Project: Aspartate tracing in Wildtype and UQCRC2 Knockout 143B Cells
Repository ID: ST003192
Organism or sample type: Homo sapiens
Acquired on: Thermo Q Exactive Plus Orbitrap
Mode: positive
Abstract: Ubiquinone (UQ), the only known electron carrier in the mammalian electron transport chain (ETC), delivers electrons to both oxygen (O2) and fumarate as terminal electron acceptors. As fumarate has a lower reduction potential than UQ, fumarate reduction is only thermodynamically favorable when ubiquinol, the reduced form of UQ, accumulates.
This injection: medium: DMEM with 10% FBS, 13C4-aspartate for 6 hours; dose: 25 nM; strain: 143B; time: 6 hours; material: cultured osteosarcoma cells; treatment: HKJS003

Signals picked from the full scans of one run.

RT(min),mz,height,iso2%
6.50,160.108,1.4e5,-
6.50,171.157,5.6e4,-
6.50,186.076,5.6e4,-
6.50,244.094,5.6e4,-
6.50,112.100,5.3e4,-
6.50,544.456,4.7e4,-
6.50,352.305,3.8e4,-
6.50,385.093,3.5e4,-
6.50,168.065,3.4e4,-
6.50,201.123,3.3e4,-
6.50,396.331,3.0e4,-
6.52,194.048,2.1e5,-
6.52,760.583,7.4e4,-
6.52,257.074,6.2e4,-
6.52,320.143,6.0e4,-
6.52,158.027,5.4e4,-
6.52,260.053,4.8e4,-
6.52,139.112,4.7e4,-
6.52,256.175,4.1e4,-
6.52,502.172,2.9e4,-
6.55,488.394,1.6e5,-
6.55,118.091,1.5e5,-
6.55,313.066,1.4e5,-
6.55,374.213,1.3e5,-
6.55,204.086,9.7e4,-
6.55,396.195,6.0e4,-
6.55,310.175,5.3e4,-
6.55,524.154,4.7e4,-
6.55,196.063,4.6e4,-
6.55,113.103,3.3e4,-
6.57,162.050,2.2e5,-
6.57,291.084,2.0e5,-
6.57,84.081,1.7e5,-
6.57,356.217,8.1e4,-
6.57,256.059,6.4e4,-
6.57,212.077,4.9e4,-
6.57,257.149,4.1e4,-
6.57,140.070,3.6e4,-
6.59,298.161,1.3e5,-
6.59,212.081,9.9e4,-
6.59,315.062,6.0e4,-
6.59,73.078,5.2e4,-
6.59,500.296,5.2e4,-
6.59,222.116,5.1e4,-
6.59,255.231,4.9e4,-
6.59,212.073,4.9e4,-
6.59,124.112,4.7e4,-
6.59,137.025,3.6e4,-
6.59,418.177,2.8e4,-
6.62,351.143,1.1e5,-
6.62,293.080,8.7e4,-
6.62,208.133,6.1e4,-
6.62,146.027,5.8e4,-
6.62,166.072,5.5e4,-
6.62,82.066,4.2e4,-
6.62,272.147,3.9e4,-
6.64,222.108,1.7e5,-
6.64,72.084,6.2e4,-
6.64,279.116,5.3e4,-
6.64,171.141,5.2e4,-
6.64,257.124,5.2e4,-
6.64,489.397,4.9e4,-
6.64,271.226,4.8e4,-
6.64,209.154,4.7e4,-
6.64,257.134,4.6e4,-
6.64,330.072,4.5e4,-
6.64,212.063,3.4e4,-
6.64,198.149,3.1e4,-
6.64,118.073,3.0e4,-
6.67,373.137,7.1e4,-
6.67,223.169,4.4e4,-
6.67,212.128,4.3e4,-
6.67,391.283,4.2e4,-
6.67,148.076,3.7e4,-
6.67,175.119,3.7e4,-
6.67,217.107,3.4e4,-
6.67,212.196,2.8e4,-
6.69,217.118,1.6e5,-
6.69,127.050,6.5e4,-
6.69,127.123,4.2e4,-
6.69,224.106,3.4e4,-
6.69,355.110,2.9e4,-
6.71,184.133,4.5e4,-
6.71,90.018,3.9e4,-
6.71,270.242,3.0e4,-
6.71,122.096,2.8e4,-
6.74,156.102,1.8e5,-
6.74,152.056,5.9e4,-
6.74,173.156,4.1e4,-
6.76,220.118,1.7e5,-
6.76,98.097,6.2e4,-
6.76,132.065,3.9e4,-
6.76,206.154,3.6e4,-
6.76,127.112,3.3e4,-
6.76,233.190,2.8e4,-
6.79,117.068,1.2e5,-
6.79,160.034,6.2e4,-
6.79,161.110,4.8e4,-
6.79,213.112,4.4e4,-
6.79,238.167,2.8e4,-
6.81,189.123,2.2e5,-
6.81,220.093,6.1e4,-
6.81,275.090,4.4e4,-
6.81,284.294,4.4e4,-
6.81,151.086,3.8e4,-
6.81,245.149,3.6e4,-
6.81,185.128,3.5e4,-
6.84,183.185,1.8e5,-
6.84,133.076,1.3e5,-
6.84,118.123,1.1e5,-
6.84,121.087,9.2e4,-
6.84,143.118,5.5e4,-
6.84,98.060,3.9e4,-
6.84,136.084,3.9e4,-
6.84,199.096,3.8e4,-
6.84,206.190,3.4e4,-
6.84,114.094,2.5e4,-
6.86,229.169,1.4e5,-
6.86,343.233,7.2e4,-
6.86,393.297,4.2e4,-
6.86,354.035,3.5e4,-
6.88,116.067,2.3e5,-
6.88,160.097,7.8e4,-
6.88,116.062,7.7e4,-
6.88,201.123,4.1e4,-
6.88,75.094,4.1e4,-
6.88,206.117,3.9e4,-
6.88,432.280,3.4e4,-
6.88,267.143,3.2e4,-
6.91,116.075,2.1e5,-
6.91,327.158,1.4e5,-
6.91,304.175,4.4e4,-
6.91,267.195,4.2e4,-
6.91,192.102,4.0e4,-
6.93,116.074,1.7e5,-
6.93,119.090,1.0e5,-
6.93,260.058,7.3e4,-
6.93,126.103,4.7e4,-
6.93,186.149,4.3e4,-
6.96,109.065,1.1e5,-
6.96,441.056,8.9e4,-
6.96,242.018,8.7e4,-
6.96,182.088,7.2e4,-
6.96,198.185,4.7e4,-
6.96,312.362,4.7e4,-
6.96,335.278,4.6e4,-
6.96,108.081,4.5e4,-
6.96,151.112,4.2e4,-
6.96,443.051,3.8e4,-
6.96,218.011,3.6e4,-
6.96,126.128,3.5e4,-
6.96,174.149,3.4e4,-
6.96,137.025,3.0e4,-
6.98,245.077,1.1e5,-
6.98,103.054,1.0e5,-
6.98,437.132,9.7e4,-
6.98,163.053,8.3e4,-
6.98,429.100,6.2e4,-
6.98,142.948,6.0e4,-
6.98,209.068,5.6e4,-
6.98,260.194,4.9e4,-
6.98,206.102,4.4e4,-
6.98,122.096,3.7e4,-
6.98,213.184,3.7e4,-
6.98,214.158,3.3e4,-
6.98,135.117,3.1e4,-
6.98,198.112,3.0e4,-
6.98,121.101,2.8e4,-
7.00,124.087,1.9e5,-
7.00,137.060,1.3e5,-
7.00,566.197,9.1e4,-
7.00,419.074,8.8e4,-
7.00,204.063,6.8e4,-
7.00,248.027,6.1e4,-
7.00,229.154,5.7e4,-
7.00,134.060,4.7e4,-
7.00,308.279,4.6e4,-
7.00,164.070,4.4e4,-
7.00,268.138,4.3e4,-
7.00,157.086,3.0e4,-
7.03,461.138,9.0e4,-
7.03,407.106,7.2e4,-
7.03,109.076,6.6e4,-
7.03,279.027,5.4e4,-
7.03,243.133,5.0e4,-
7.03,286.958,3.5e4,-
7.03,89.073,3.4e4,-
7.03,652.143,3.2e4,-
7.05,115.123,1.1e5,-
7.05,588.179,4.9e4,-
7.05,596.212,4.3e4,-
7.05,158.165,3.7e4,-
7.05,261.121,3.7e4,-
7.05,148.075,2.9e4,-
7.05,174.124,2.7e4,-
7.08,146.081,1.6e5,-
7.08,333.168,9.1e4,-
7.08,219.185,8.1e4,-
7.08,371.112,5.5e4,-
7.08,168.123,4.9e4,-
7.08,256.175,4.4e4,-
7.08,214.180,4.4e4,-
7.08,261.144,4.0e4,-
7.08,181.059,3.8e4,-
7.08,426.150,3.8e4,-
7.08,167.059,2.6e4,-
7.10,147.168,1.4e5,-
7.10,286.103,9.7e4,-
7.10,101.108,7.9e4,-
7.10,244.189,4.6e4,-
7.10,242.284,3.0e4,-
7.10,124.052,3.0e4,-
7.13,119.090,9.0e4,-
7.13,244.043,5.6e4,-
7.13,415.137,5.4e4,-
7.13,249.185,4.9e4,-
7.13,87.100,4.4e4,-
7.13,165.102,3.5e4,-
7.13,215.128,3.1e4,-
7.13,251.185,2.4e4,-
7.15,127.123,6.0e4,-
7.15,251.070,5.3e4,-
7.15,255.195,4.5e4,-
7.15,141.102,4.1e4,-
7.15,339.263,4.1e4,-
7.15,206.154,4.0e4,-
7.17,385.128,1.5e5,-
7.17,162.105,8.3e4,-
7.17,82.066,5.1e4,-
7.17,217.107,4.4e4,-
7.17,220.925,3.5e4,-
7.17,202.122,2.7e4,-
7.20,279.101,9.6e4,-
7.20,187.096,7.4e4,-
7.20,212.111,4.0e4,-
7.20,80.025,3.5e4,-
7.20,198.149,3.3e4,-
7.20,284.135,3.3e4,-
7.22,274.057,4.6e4,-
7.22,165.091,3.5e4,-
7.22,611.183,3.0e4,-
7.22,663.452,2.5e4,-
7.25,112.076,5.9e4,-
7.25,166.975,3.7e4,-
7.25,90.055,3.5e4,-
7.27,402.143,1.6e5,-
7.27,197.089,7.6e4,-
7.27,249.108,5.7e4,-
7.27,216.123,3.9e4,-
7.27,127.112,3.6e4,-
7.27,129.070,3.4e4,-
7.27,309.041,2.7e4,-
7.30,213.123,1.1e5,-
7.30,248.124,8.7e4,-
7.30,212.033,7.7e4,-
7.30,215.158,6.1e4,-
7.30,171.070,4.2e4,-
7.30,255.231,3.5e4,-
7.30,122.006,3.3e4,-
7.32,188.035,1.7e5,-
7.32,132.089,9.2e4,-
7.32,274.187,8.1e4,-
7.32,420.331,4.1e4,-
7.32,230.113,3.7e4,-
7.32,123.117,3.3e4,-
7.32,174.149,2.8e4,-
7.34,244.129,1.7e5,-
7.34,149.026,1.5e5,-
7.34,235.092,4.9e4,-
7.34,236.150,4.8e4,-
7.34,176.092,4.4e4,-
7.34,229.235,4.1e4,-
7.34,429.278,3.7e4,-
7.34,125.096,3.6e4,-
7.34,134.060,2.9e4,-
7.37,417.376,1.6e5,-
7.37,171.156,5.1e4,-
7.37,203.006,4.0e4,-
7.37,184.133,3.9e4,-
7.37,405.199,3.4e4,-
7.37,153.102,3.3e4,-
7.37,126.066,3.1e4,-
7.37,246.181,3.0e4,-
7.37,139.086,3.0e4,-
7.37,286.958,2.4e4,-
7.39,247.128,8.5e4,-
7.39,90.018,3.2e4,-
7.39,432.279,3.2e4,-
7.42,165.051,5.6e4,-
7.42,200.164,5.2e4,-
7.42,227.127,4.0e4,-
7.42,210.196,3.7e4,-
7.44,133.076,1.8e5,-
7.44,183.185,1.7e5,-
7.44,229.169,1.0e5,-
7.44,280.096,4.7e4,-
7.44,127.123,4.3e4,-
7.44,93.070,4.2e4,-
7.44,210.112,3.7e4,-
7.47,203.052,1.6e5,-
7.47,139.988,1.4e5,-
7.47,119.090,1.0e5,-
7.47,324.216,6.7e4,-
7.47,116.962,5.8e4,-
7.47,212.108,5.8e4,-
7.47,242.175,4.7e4,-
7.47,151.112,4.2e4,-
7.47,617.218,3.7e4,-
7.47,198.983,3.5e4,-
7.47,227.102,3.3e4,-
7.47,111.081,3.2e4,-
7.49,115.964,2.2e5,-
7.49,344.090,1.1e5,-
7.49,158.986,1.1e5,-
7.49,260.193,5.7e4,-
7.49,279.118,5.4e4,-
7.49,186.076,5.0e4,-
7.49,124.024,4.6e4,-
7.49,222.097,4.1e4,-
7.49,429.207,3.6e4,-
7.49,201.123,3.1e4,-
7.51,203.102,1.5e5,-
7.51,141.983,6.2e4,-
7.51,304.190,4.1e4,-
7.51,177.091,3.8e4,-
7.51,140.070,3.8e4,-
7.51,177.127,3.5e4,-
7.51,332.185,2.9e4,-
7.51,124.052,2.8e4,-
7.54,406.131,2.1e5,-
7.54,204.086,1.0e5,-
7.54,291.021,6.7e4,-
7.54,173.021,6.6e4,-
7.54,139.112,4.6e4,-
7.54,488.176,3.4e4,-
7.54,461.138,2.8e4,-
7.56,269.039,2.2e5,-
7.56,117.960,1.1e5,-
7.56,74.099,5.9e4,-
7.56,168.077,4.3e4,-
7.56,308.279,4.1e4,-
7.56,384.149,3.9e4,-
7.56,141.051,3.4e4,-
7.56,611.183,2.8e4,-
7.56,175.112,2.7e4,-
7.59,128.953,1.4e5,-
7.59,289.048,9.8e4,-
7.59,124.041,9.1e4,-
7.59,293.063,7.2e4,-
7.59,230.106,4.6e4,-
7.59,122.006,4.4e4,-
7.59,127.074,3.5e4,-
7.59,166.975,3.2e4,-
7.59,206.139,3.0e4,-
7.61,300.165,8.1e4,-
7.61,144.927,7.1e4,-
7.61,171.157,6.4e4,-
7.61,422.105,5.9e4,-
7.61,322.106,5.3e4,-
7.61,215.128,3.6e4,-
7.61,117.066,3.5e4,-
7.61,97.040,3.2e4,-
7.61,544.456,3.1e4,-
7.61,255.195,3.1e4,-
7.61,284.134,2.7e4,-
7.64,82.014,2.1e5,-
7.64,157.988,1.3e5,-
7.64,256.175,4.7e4,-
7.64,297.117,4.6e4,-
7.64,155.070,3.6e4,-
7.64,137.025,3.1e4,-
7.66,275.090,8.5e4,-
7.66,164.067,7.9e4,-
7.66,388.253,3.7e4,-
7.66,151.086,3.3e4,-
7.66,214.159,2.8e4,-
7.66,105.074,2.8e4,-
7.68,246.082,4.9e4,-
7.68,195.138,4.5e4,-
7.68,203.006,4.2e4,-
7.68,126.128,3.9e4,-
7.71,131.118,1.3e5,-
7.71,260.171,1.1e5,-
7.71,330.072,5.0e4,-
7.71,274.187,3.8e4,-
7.71,84.012,3.4e4,-
7.71,185.128,3.3e4,-
7.71,201.123,2.4e4,-
7.73,401.214,4.2e4,-
7.73,143.081,3.0e4,-
7.73,198.149,2.9e4,-
7.76,114.055,1.2e5,-
7.76,196.073,1.1e5,-
7.76,174.957,8.2e4,-
7.76,80.948,5.5e4,-
7.76,187.108,4.9e4,-
7.76,292.035,4.8e4,-
7.76,335.278,3.8e4,-
7.76,199.096,3.8e4,-
7.78,247.140,1.2e5,-
